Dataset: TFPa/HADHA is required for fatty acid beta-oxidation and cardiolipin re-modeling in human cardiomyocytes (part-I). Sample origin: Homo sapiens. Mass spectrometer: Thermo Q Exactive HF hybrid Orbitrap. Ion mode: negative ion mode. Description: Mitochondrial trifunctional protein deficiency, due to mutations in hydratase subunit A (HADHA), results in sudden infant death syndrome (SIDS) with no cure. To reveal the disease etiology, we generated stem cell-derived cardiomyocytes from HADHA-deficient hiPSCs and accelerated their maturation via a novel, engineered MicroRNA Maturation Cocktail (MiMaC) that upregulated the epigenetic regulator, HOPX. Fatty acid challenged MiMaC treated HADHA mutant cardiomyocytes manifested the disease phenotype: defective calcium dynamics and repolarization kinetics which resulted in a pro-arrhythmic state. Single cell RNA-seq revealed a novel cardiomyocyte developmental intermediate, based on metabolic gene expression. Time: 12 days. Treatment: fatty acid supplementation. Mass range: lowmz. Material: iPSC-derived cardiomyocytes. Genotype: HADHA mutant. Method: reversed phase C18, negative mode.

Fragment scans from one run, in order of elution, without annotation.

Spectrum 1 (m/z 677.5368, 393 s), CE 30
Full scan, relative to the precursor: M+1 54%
85.2614 986
86.6883 822
87.1489 863
116.3679 877
117.3036 999
318.2374 940
373.2346 884
492.1244 917

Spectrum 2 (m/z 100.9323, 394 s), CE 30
80.1647 16
83.9308 17
100.9323 999

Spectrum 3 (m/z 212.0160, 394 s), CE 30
92.0493 304
134.0268 68
136.0425 209
141.0002 269
146.0965 483
148.1121 999
156.0116 194

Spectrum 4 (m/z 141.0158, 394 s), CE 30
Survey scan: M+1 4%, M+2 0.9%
80.1498 459
88.6904 427
101.0438 456
141.0194 999

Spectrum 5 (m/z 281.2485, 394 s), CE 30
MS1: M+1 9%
173.8696 7
281.2486 999

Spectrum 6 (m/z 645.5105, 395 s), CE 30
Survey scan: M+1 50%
98.0278 183
110.1211 204
232.9971 182
627.5204 999

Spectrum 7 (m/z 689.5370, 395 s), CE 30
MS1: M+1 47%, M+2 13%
304.2350 999
349.8992 688
437.7267 676
615.9640 717
644.1168 631

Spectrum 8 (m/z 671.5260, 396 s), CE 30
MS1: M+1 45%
72.7916 527
220.6482 999

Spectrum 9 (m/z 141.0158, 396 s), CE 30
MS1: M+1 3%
71.8634 584
73.7505 633
141.0195 999

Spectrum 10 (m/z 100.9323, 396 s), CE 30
80.0580 19
100.9323 999

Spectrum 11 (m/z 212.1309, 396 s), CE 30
92.0493 318
134.0271 61
136.0424 185
141.0003 306
146.0965 442
148.1122 999
156.0114 203

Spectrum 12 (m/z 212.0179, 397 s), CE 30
92.0493 270
136.0427 209
141.0005 318
146.0966 444
148.1122 999
156.0115 196

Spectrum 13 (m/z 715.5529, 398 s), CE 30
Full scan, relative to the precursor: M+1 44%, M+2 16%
73.0966 541
215.1068 525
304.2570 748
655.6067 999

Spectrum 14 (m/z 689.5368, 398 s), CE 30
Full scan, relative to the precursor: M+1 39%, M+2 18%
83.2943 482
87.8182 461
128.6855 449
141.5843 512
180.7294 459
193.5243 565
200.0375 467
220.6438 999
241.0566 611

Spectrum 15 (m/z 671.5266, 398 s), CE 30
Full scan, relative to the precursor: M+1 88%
152.9941 240
168.0786 237
217.9103 999
325.1538 270

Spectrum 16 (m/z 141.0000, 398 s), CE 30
74.8967 956
118.6362 999

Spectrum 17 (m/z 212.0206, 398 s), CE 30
92.0493 250
136.0428 226
141.0006 279
146.0966 425
148.1122 999
156.0116 191

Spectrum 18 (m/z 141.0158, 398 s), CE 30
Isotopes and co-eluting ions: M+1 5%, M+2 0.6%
101.5446 232
138.7811 269
138.9888 237
141.0190 999

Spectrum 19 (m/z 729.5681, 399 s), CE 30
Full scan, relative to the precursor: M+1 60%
281.2485 999
282.2515 799
304.2215 71
309.2811 83
433.2094 80
522.5873 62
729.5625 411

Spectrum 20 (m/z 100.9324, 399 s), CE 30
74.9315 9
100.9324 999

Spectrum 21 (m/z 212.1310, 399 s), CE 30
92.0492 296
134.0271 57
136.0425 212
141.0006 277
146.0965 417
148.1121 999
156.0114 223

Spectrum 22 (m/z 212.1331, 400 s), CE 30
92.0493 305
136.0426 227
141.0005 308
146.0965 507
148.1121 999
156.0115 237
212.1325 59

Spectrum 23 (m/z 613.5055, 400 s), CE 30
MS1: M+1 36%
167.2021 472
205.7648 504
226.8139 492
233.0625 509
359.1899 496
401.7705 507
420.1911 549
481.3026 999

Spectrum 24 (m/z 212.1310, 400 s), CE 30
92.0493 279
134.0267 59
136.0427 219
141.0004 303
146.0964 424
148.1122 999
156.0114 201

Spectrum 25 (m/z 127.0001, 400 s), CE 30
80.9967 999
93.2656 943
103.7219 989
110.7472 998

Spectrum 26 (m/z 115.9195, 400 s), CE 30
89.0132 616
99.9249 112
115.9195 999

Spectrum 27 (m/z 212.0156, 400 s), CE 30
92.0493 315
136.0428 222
141.0004 313
146.0965 468
148.1121 999
156.0116 182
212.0118 66

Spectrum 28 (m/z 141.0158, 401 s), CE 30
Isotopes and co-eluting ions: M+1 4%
75.8773 510
141.0193 999

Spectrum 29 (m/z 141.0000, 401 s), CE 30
98.9545 999
125.8433 801

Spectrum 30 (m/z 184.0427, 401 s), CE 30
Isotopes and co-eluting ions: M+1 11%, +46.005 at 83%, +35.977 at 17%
76.9687 52
94.9791 20
157.0513 45
166.0320 134
171.8564 9
182.0274 10
184.0427 999
